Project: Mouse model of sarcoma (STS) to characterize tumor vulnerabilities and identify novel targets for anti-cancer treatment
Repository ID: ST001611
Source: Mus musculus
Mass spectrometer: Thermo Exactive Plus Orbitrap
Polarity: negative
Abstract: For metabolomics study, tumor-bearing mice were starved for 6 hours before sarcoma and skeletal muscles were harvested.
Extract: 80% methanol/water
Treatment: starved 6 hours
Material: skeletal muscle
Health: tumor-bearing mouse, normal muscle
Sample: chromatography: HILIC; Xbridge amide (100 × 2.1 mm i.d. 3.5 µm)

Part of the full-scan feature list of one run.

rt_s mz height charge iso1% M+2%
170 256.077 7.3e4 - - -
170 263.059 3.3e4 - - -
170 293.055 3.2e4 - - -
170 504.309 2.7e4 - - -
170 109.041 2.1e4 - - -
170 201.113 1.1e4 - - -
171 89.015 1.9e5 - - -
171 89.080 3.9e4 - - -
171 144.030 1.4e4 - - -
172 500.278 1.9e5 1 30 -
172 460.283 1.3e5 - - -
172 89.042 1.1e5 - - -
172 450.300 3.0e4 - - -
172 143.071 1.1e4 - - -
173 89.033 3.4e5 - - -
173 209.024 4.3e4 - - -
173 180.016 4.1e4 - - -
175 199.170 2.3e5 1 16 -
175 277.060 1.3e5 - - -
175 508.340 1.1e5 1 45 -
175 88.999 9.2e4 - - -
175 309.113 5.4e4 - - -
175 89.109 4.4e4 - - -
175 269.067 3.9e4 - - -
175 559.318 2.8e4 - - -
175 263.140 1.3e4 - - -
176 88.997 3.1e5 - - -
176 89.053 2.1e5 - - -
176 254.080 2.1e5 - - -
176 146.983 1.4e5 - - -
176 476.278 1.2e5 - - -
176 148.980 5.4e4 - - -
176 544.317 4.8e4 - - -
176 136.892 4.4e4 - - -
176 237.002 1.9e4 - - -
177 89.033 2.8e5 - - -
177 610.375 1.6e5 1 30 -
177 568.363 1.0e5 1 18 -
177 279.057 7.0e4 - - -
177 476.315 5.7e4 - - -
